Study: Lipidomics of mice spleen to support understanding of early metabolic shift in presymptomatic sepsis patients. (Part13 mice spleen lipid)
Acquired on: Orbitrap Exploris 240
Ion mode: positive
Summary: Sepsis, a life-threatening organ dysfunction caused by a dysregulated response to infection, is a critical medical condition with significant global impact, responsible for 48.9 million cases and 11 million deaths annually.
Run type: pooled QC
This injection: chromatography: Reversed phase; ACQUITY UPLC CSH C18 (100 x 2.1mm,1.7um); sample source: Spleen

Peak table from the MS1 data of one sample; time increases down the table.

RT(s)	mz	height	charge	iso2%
247	637.184	3.5e5	1	-
248	445.120	2.2e6	1	24
248	707.169	2.0e6	1	50
248	760.277	7.7e5	-	-
248	312.326	6.0e5	-	-
248	716.228	5.3e5	1	-
248	727.142	4.6e5	-	-
248	612.164	4.6e5	-	-
249	356.070	3.7e5	-	-
249	438.502	3.3e5	-	-
249	299.062	2.7e6	1	14
249	593.158	1.6e6	-	-
249	209.102	9.8e5	-	-
249	536.165	8.0e5	1	-
249	601.180	6.3e5	-	-
249	415.037	5.5e5	-	-
249	764.166	4.8e5	-	-
249	620.152	4.6e5	-	-
249	581.199	4.2e5	-	-
249	634.150	4.2e5	-	-
249	602.178	4.1e5	-	-
250	371.101	3.6e6	1	17
250	503.107	3.4e6	1	29
250	638.271	2.4e6	1	53
250	617.153	1.7e6	1	32
250	203.086	1.0e6	-	-
250	598.285	7.3e5	-	-
250	579.197	6.3e5	-	-
250	281.053	6.2e5	-	-
250	623.236	6.0e5	-	-
250	610.239	5.9e5	-	-
250	652.285	4.8e5	-	-
250	580.195	4.2e5	-	-
250	227.450	3.2e5	-	-
251	1006.767	1.4e6	1	20
251	657.228	8.8e5	1	-
251	336.260	4.8e5	3	-
251	368.425	4.6e5	-	-
251	649.124	5.0e5	-	-
252	822.147	2.9e6	1	67
252	850.178	6.1e5	1	55
252	878.208	4.4e5	1	-
253	642.211	4.4e6	1	43
253	633.151	5.0e5	-	-
253	586.438	3.4e5	-	-
254	431.309	3.7e5	-	-
255	852.230	1.7e6	1	65
255	778.210	4.4e5	1	58
256	730.245	4.6e6	1	51
256	685.187	3.3e6	1	52
256	667.177	3.3e6	1	46
256	744.261	1.4e6	1	50
256	723.143	1.4e6	1	54
256	505.087	1.3e6	1	32
256	707.169	1.3e6	1	49
256	595.136	7.1e5	-	-
257	758.276	2.9e6	1	50
257	521.117	5.7e5	1	32
257	812.544	2.5e6	1	15
257	795.517	5.9e5	1	14
257	223.064	4.8e5	-	-
258	538.181	8.3e5	1	32
260	688.159	5.1e5	-	-
260	886.560	3.7e5	1	36
260	598.149	4.6e5	1	40
261	926.249	5.2e5	1	64
262	726.531	2.0e6	1	18
262	670.468	1.4e6	1	14
262	698.499	4.3e5	1	-
262	856.512	4.0e5	1	-
262	878.210	4.0e5	1	68
262	865.195	3.3e5	-	-
262	822.147	4.0e6	-	-
262	823.148	3.4e6	1	42
262	850.178	6.5e5	1	63
262	838.559	5.1e5	1	18
262	864.194	3.5e5	-	-
262	574.438	3.4e5	-	-
263	714.250	1.4e6	1	47
263	429.089	7.1e5	1	24
264	783.110	3.1e6	1	66
264	804.227	2.3e6	1	63
264	818.242	1.4e6	1	57
264	727.143	2.3e6	1	56
264	503.887	1.3e6	2	-
264	853.231	1.2e6	1	40
264	767.135	6.1e5	1	63
264	788.196	4.6e5	1	-
265	745.154	9.6e5	1	54
265	808.224	8.9e5	1	48
265	707.169	7.6e5	1	44
265	723.143	6.7e5	-	-
265	822.238	5.3e5	1	-
265	1006.769	4.1e5	1	-
266	780.191	3.5e6	1	57
266	836.254	1.7e6	1	61
266	771.517	8.1e5	1	-
266	496.472	4.8e5	1	-
266	785.147	4.1e5	1	69
266	758.276	2.3e6	1	45
266	788.544	2.2e6	1	15
266	337.274	4.5e5	1	-
268	535.170	9.3e5	-	-
268	1028.227	6.8e5	1	86
268	536.170	6.4e5	-	-
268	972.164	2.0e6	1	76
268	580.228	2.0e6	1	33
268	221.084	1.1e6	-	-
268	239.095	1.0e6	-	-
268	356.070	5.4e5	-	-
268	573.126	4.0e5	-	-
268	537.169	3.9e5	-	-
269	422.399	2.4e6	1	6
269	926.249	4.8e5	1	73
270	431.068	7.9e5	1	30
270	806.508	3.5e5	1	-
271	829.584	3.3e6	1	16
271	843.601	1.1e6	1	17
271	857.615	9.5e5	1	22
271	505.086	5.4e5	-	-
271	842.578	4.6e5	-	-
272	714.249	6.9e5	1	46
273	823.604	1.2e6	1	-
273	288.922	3.6e5	-	-
273	376.313	3.4e6	2	-
273	297.082	2.3e6	1	9
273	355.070	1.9e6	-	-
273	412.305	6.3e5	2	-
273	501.389	3.6e5	-	-
273	357.067	3.6e5	-	-
273	840.197	3.3e5	-	-
274	202.078	4.1e6	1	-
274	299.062	3.0e6	1	18
274	654.210	2.0e6	1	32
274	836.200	1.2e6	1	64
274	614.228	9.2e5	-	-
274	1000.194	4.8e5	1	90
274	373.081	4.3e5	-	-
275	633.093	8.0e5	1	57
275	203.086	6.5e5	-	-
275	638.179	5.8e5	-	-
275	281.052	5.1e5	-	-
275	790.210	4.7e5	-	-
275	862.560	4.2e5	-	-
275	838.561	3.5e5	-	-
275	856.306	3.2e5	-	-
275	626.180	6.4e5	1	-
275	834.274	4.1e5	1	54
276	778.209	6.8e5	-	-
276	779.212	5.5e5	1	-
277	658.439	1.5e6	1	11
277	585.349	5.2e5	1	-
277	783.165	3.9e5	-	-
277	832.511	5.2e5	1	-
278	490.232	8.1e5	1	22
278	806.242	6.9e5	1	59
279	743.175	9.0e5	1	59
279	653.124	4.4e5	1	47
279	820.258	3.2e5	1	48
280	888.575	6.0e5	1	-
282	579.105	4.9e5	-	-
283	580.228	2.1e6	1	26
283	556.193	1.3e6	-	-
283	573.126	8.8e5	-	-
283	535.170	1.5e6	-	-
285	447.118	3.4e6	-	-
285	268.978	4.5e6	-	-
285	790.248	3.2e6	1	84
285	227.451	2.6e6	-	-
285	281.052	2.2e6	-	-
286	225.043	4.0e6	-	-
286	297.082	4.0e6	-	-
286	520.139	2.4e6	-	-
286	415.036	2.2e6	-	-
286	315.093	1.6e6	-	-
287	519.139	3.6e6	-	-
287	227.022	2.9e6	-	-
287	308.026	2.2e6	-	-
287	822.279	2.4e6	-	-
287	761.210	1.7e6	-	-
288	300.061	1.7e6	-	-
289	801.159	2.8e6	-	-
289	699.503	1.3e6	-	-
290	698.499	1.5e6	-	-
290	712.514	1.3e6	-	-
290	667.177	6.3e5	-	-
291	704.213	2.6e6	-	-
292	751.619	2.5e6	1	18
292	838.560	1.7e6	1	-
292	912.197	1.4e6	1	75
292	573.126	1.2e6	1	53
292	557.152	6.3e5	-	-
292	580.228	6.2e5	-	-
292	821.533	4.4e5	-	-
293	376.313	1.5e6	2	-
293	588.454	3.9e5	-	-
294	672.240	3.3e5	-	-
295	608.465	3.4e5	-	-
296	783.110	2.5e6	1	67
296	629.196	6.6e5	-	-
296	745.154	4.4e6	1	65
296	804.226	9.9e5	-	-
296	805.226	9.0e5	1	28
296	819.242	7.9e5	-	-
296	554.175	4.0e5	-	-
296	758.276	3.5e5	-	-
296	288.922	3.2e5	-	-
297	705.212	1.1e6	-	-
297	788.196	6.3e5	1	-
298	864.575	1.0e6	1	18
298	752.546	8.6e5	-	-
298	730.245	5.4e5	-	-
298	430.653	4.8e5	3	-
298	731.246	4.2e5	-	-
298	732.244	3.4e5	1	-
298	696.483	7.4e5	1	-
298	802.162	5.8e5	1	39
298	866.232	4.3e5	-	-
299	645.476	1.1e6	2	-
301	519.139	4.5e6	1	29
301	503.108	2.1e6	1	32
301	624.255	7.3e5	1	45
301	686.182	4.8e5	-	-
301	687.184	3.6e5	-	-
302	579.196	3.6e5	-	-
303	878.570	1.1e6	1	19
304	820.239	8.6e5	1	25
304	656.190	6.9e5	1	46
304	818.243	1.2e6	-	-
304	819.241	1.0e6	-	-
305	912.197	9.3e5	1	81
305	596.223	6.4e5	1	-
305	940.228	3.9e5	1	87
306	804.554	1.1e6	1	21
306	566.213	1.2e6	1	35
307	972.164	1.4e6	1	89
307	822.147	1.3e6	1	64
307	429.373	8.9e5	1	10
307	864.232	6.4e5	1	-
307	1028.227	4.7e5	1	91
307	850.177	3.8e5	1	69
307	878.203	3.6e5	1	52
307	852.230	3.4e5	1	62
307	1001.196	3.3e5	1	55
307	1000.195	3.2e5	-	-
308	675.543	4.1e5	1	-
308	840.575	1.2e6	1	15
309	595.137	1.3e6	1	38
309	672.219	4.1e5	1	58
310	814.559	1.5e6	1	15
310	700.253	6.0e5	1	45
310	797.533	4.7e5	1	-
310	684.455	3.5e5	1	21
310	552.197	1.0e6	1	27
311	535.170	1.7e6	1	32
312	778.538	6.7e5	1	-
312	599.365	4.0e5	1	-
312	926.249	2.0e6	1	82
312	672.454	6.7e5	1	13
312	788.543	3.6e5	1	-
314	650.470	5.4e5	1	-
315	678.507	5.2e5	1	-
315	707.112	4.9e5	1	44
316	669.155	3.1e6	1	51
316	689.181	1.9e6	1	18
316	714.214	5.5e5	-	-
316	715.216	4.5e5	1	26
316	738.304	3.9e5	1	54
317	780.553	1.3e6	1	20
318	745.154	1.6e6	1	68
318	667.177	3.5e5	1	-
319	673.168	7.4e5	-	-
319	788.196	7.0e5	-	-
319	776.197	6.3e5	-	-
319	818.242	3.5e6	1	61
319	763.544	7.7e5	1	21
319	674.166	7.0e5	1	15
319	789.197	6.4e5	-	-
320	701.559	2.6e6	1	12
320	612.200	2.0e6	1	36
320	462.147	1.6e6	1	23
321	790.559	2.4e6	1	-
321	773.532	9.4e5	1	14
321	795.515	4.3e5	-	-
323	804.553	2.2e6	1	20
323	808.512	2.0e6	1	20
323	300.145	4.4e5	-	-
324	426.431	7.0e5	-	-
324	711.268	5.3e5	-	-
324	730.245	5.1e5	-	-
324	745.261	5.0e5	-	-
325	940.229	3.7e6	1	82
325	804.266	2.4e6	1	65
325	388.394	1.1e6	-	-
325	926.250	1.1e6	-	-
325	927.251	1.1e6	1	69
325	685.259	8.5e5	1	-
325	696.256	8.1e5	-	-
325	684.256	7.2e5	-	-
325	731.245	5.6e5	-	-
325	910.271	5.0e5	-	-
325	675.200	3.9e5	-	-
325	355.070	3.5e6	1	26
325	445.120	1.8e6	1	33
325	704.523	1.6e6	1	16
325	577.126	1.4e6	1	31
325	954.241	9.2e5	1	51
325	299.062	8.8e5	-	-
325	611.365	7.5e5	1	-
325	676.197	4.5e5	1	-
325	655.219	4.0e5	-	-
325	285.010	3.4e5	-	-
326	371.101	2.0e6	1	22
326	968.260	2.0e6	1	73
326	671.182	1.8e6	-	-
326	684.454	1.6e6	1	18
326	672.180	1.5e6	-	-
326	691.172	1.5e6	1	53
326	726.305	1.4e6	1	65
326	203.086	1.2e6	-	-
326	697.254	9.2e5	-	-
326	818.281	6.5e5	1	60
326	957.244	5.7e5	1	-
326	933.127	5.2e5	1	101
326	610.183	4.8e5	-	-
326	917.148	4.6e5	-	-
326	519.138	3.5e5	-	-
326	468.389	3.4e5	-	-
327	712.292	2.6e6	1	47
327	268.979	5.9e5	-	-
327	797.161	5.4e5	-	-
327	308.026	3.6e5	-	-
328	1001.270	6.5e5	1	-
329	716.229	4.1e6	1	50
329	744.261	6.9e5	-	-
329	1000.267	5.4e5	-	-
329	728.523	5.3e5	1	-
330	746.260	4.2e5	1	-
330	427.378	3.9e5	1	-
330	837.621	6.7e5	1	-
330	880.584	4.2e5	1	-
330	419.314	3.9e5	-	-
332	859.533	7.3e5	1	-
332	834.528	7.0e5	1	20
332	1000.195	3.6e5	1	83
332	876.560	2.9e6	1	18
332	832.295	1.3e6	1	62
332	972.164	9.5e5	1	80
332	1028.227	5.3e5	1	84
332	881.515	5.1e5	1	-
333	818.242	3.7e6	1	58
333	804.227	3.5e6	1	55
333	754.538	3.1e6	1	12
333	783.110	2.5e6	1	58
333	767.135	2.4e6	1	63
333	745.154	1.5e6	-	-
333	741.195	1.3e6	-	-
333	746.154	1.2e6	-	-
333	742.196	1.0e6	1	40
333	599.503	4.3e5	1	-
333	776.197	4.1e5	-	-
333	727.143	3.8e5	1	51
333	798.162	3.2e5	-	-
334	747.152	1.0e6	1	26
334	1034.798	5.2e5	1	27
334	788.197	4.6e5	1	-
334	345.604	3.6e5	3	-
334	517.903	2.0e6	2	-
338	788.269	1.4e6	-	-
338	929.251	4.3e5	1	-
338	650.470	3.5e5	1	-
338	789.270	1.1e6	1	36
338	926.252	1.0e6	1	-
340	915.196	4.5e6	1	17
340	612.200	2.8e6	1	37
340	933.127	1.0e6	1	85
340	918.148	7.8e5	1	53
340	672.165	4.3e5	1	43
340	939.211	3.7e5	-	-
341	968.260	3.9e6	1	77
341	954.244	1.8e6	1	67
341	877.160	9.4e5	1	65
341	917.151	8.2e5	-	-
342	625.520	3.2e5	1	-
342	885.549	5.1e5	1	-
342	1000.268	3.9e5	1	-
343	902.575	2.8e6	1	18
343	698.499	1.1e6	1	-
343	907.531	4.7e5	1	-
344	754.564	1.5e6	1	20
344	726.531	6.6e5	1	-
344	840.575	3.5e5	1	-
344	762.508	7.6e5	1	-
344	790.212	7.1e5	1	71
344	299.062	5.9e5	1	-
344	852.555	5.5e5	1	-
345	714.214	4.3e6	1	49
345	784.513	2.8e6	1	15
345	804.265	1.5e6	-	-
345	812.523	1.1e6	1	18
